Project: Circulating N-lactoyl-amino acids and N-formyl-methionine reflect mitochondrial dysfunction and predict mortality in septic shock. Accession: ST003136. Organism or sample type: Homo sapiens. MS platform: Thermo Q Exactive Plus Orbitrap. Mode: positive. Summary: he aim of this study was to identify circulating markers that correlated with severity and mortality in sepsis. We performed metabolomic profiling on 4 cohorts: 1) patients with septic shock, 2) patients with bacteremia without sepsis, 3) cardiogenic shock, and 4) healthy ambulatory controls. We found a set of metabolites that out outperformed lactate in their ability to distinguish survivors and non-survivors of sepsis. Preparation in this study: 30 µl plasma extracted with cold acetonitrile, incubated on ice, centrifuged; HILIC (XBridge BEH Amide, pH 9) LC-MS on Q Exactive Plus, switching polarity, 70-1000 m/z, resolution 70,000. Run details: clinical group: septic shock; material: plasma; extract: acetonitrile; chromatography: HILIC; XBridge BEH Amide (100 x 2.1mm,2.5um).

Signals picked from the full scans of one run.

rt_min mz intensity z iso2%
1.40 123.079 1.3e8 - -
1.40 124.087 8.9e7 - -
1.40 99.055 6.1e6 - -
1.40 139.074 5.1e6 - -
1.40 83.060 2.2e6 - -
1.40 153.078 1.6e6 - -
1.45 384.083 1.3e8 1 4
1.45 163.133 4.3e7 1 -
1.45 200.038 9.5e6 - -
1.45 107.070 5.8e6 - -
1.45 180.159 5.4e6 - -
1.45 138.055 3.1e6 - -
1.45 232.064 3.0e6 - -
1.45 406.064 3.0e6 - -
1.45 416.072 1.6e6 - -
1.48 806.569 8.3e7 1 -
1.48 808.583 5.9e7 1 -
1.48 794.605 2.1e7 1 23
1.48 834.600 1.9e7 1 -
1.48 766.574 1.1e7 1 -
1.48 792.589 7.7e6 1 -
1.48 832.584 7.2e6 1 -
1.48 89.617 4.6e6 - -
1.48 818.605 3.4e6 1 -
1.48 363.216 3.3e6 1 -
1.48 820.620 3.0e6 1 -
1.48 89.728 2.2e6 - -
1.48 822.635 2.1e6 1 27
1.48 790.574 1.8e6 1 -
1.48 804.553 1.7e6 1 -
1.50 782.569 1.6e8 1 -
1.50 810.599 5.0e7 1 22
1.50 780.553 2.0e7 1 -
1.50 768.589 1.1e7 1 25
1.50 86.950 9.4e6 - -
1.50 87.286 1.5e6 - -
1.52 172.072 3.7e8 1 -
1.52 784.583 7.4e7 1 -
1.52 742.574 2.3e6 1 -
1.52 84.619 1.6e6 - -
1.52 758.626 1.5e6 - -
1.54 786.600 6.2e7 1 17
1.54 756.553 1.7e7 1 -
1.54 128.045 1.5e7 1 -
1.54 84.508 6.9e6 - -
1.54 173.069 4.2e6 - -
1.54 764.522 1.7e6 1 -
1.56 758.570 3.5e8 1 -
1.56 760.584 1.6e8 1 10
1.56 732.553 3.9e7 1 15
1.56 84.284 2.0e7 - -
1.56 84.395 9.6e6 - -
1.56 730.538 3.1e6 1 -
1.56 87.398 2.8e6 - -
1.56 744.589 2.5e6 1 -
1.56 772.584 1.5e6 1 -
1.56 740.523 1.4e6 1 -
1.56 768.553 1.4e6 1 -
1.58 84.282 3.9e6 - -
1.58 84.619 3.1e6 - -
1.58 294.160 2.4e6 1 -
1.58 716.522 1.9e6 1 -
1.58 744.553 1.6e6 1 -
1.58 706.538 1.5e6 1 -
1.58 746.569 1.4e6 1 14
1.60 84.508 6.9e6 - -
1.60 114.091 1.9e6 1 -
1.60 746.605 1.9e6 1 11
1.60 144.040 1.8e6 - -
1.60 189.064 1.5e6 - -
1.62 188.067 1.6e8 1 -
1.62 701.559 2.2e7 1 -
1.62 703.574 2.2e7 1 10
1.62 403.361 1.5e7 - -
1.62 426.358 1.2e7 - -
1.62 400.342 8.8e6 1 -
1.62 398.326 7.2e6 1 -
1.62 729.590 5.8e6 - -
1.62 675.543 4.6e6 1 8
1.62 811.667 4.3e6 1 26
1.62 184.073 2.9e6 1 -
1.62 396.311 1.5e6 1 -
1.62 785.650 1.4e6 1 -
1.62 425.345 1.3e6 - -
1.64 381.367 2.0e7 1 2
1.64 84.284 1.1e7 - -
1.64 372.311 3.6e6 1 -
1.64 365.232 2.8e6 - -
1.66 370.295 1.6e7 1 2
1.66 480.345 1.5e6 1 -
1.68 524.371 4.8e7 1 5
1.68 568.339 5.2e6 1 -
1.68 570.356 2.2e6 1 -
1.70 522.356 9.6e7 1 -
1.70 544.339 2.1e7 1 -
1.70 368.279 6.7e6 1 -
1.70 546.356 6.6e6 1 -
1.70 542.323 2.5e6 1 -
1.70 510.355 1.3e6 1 -
1.71 496.340 2.0e8 1 5
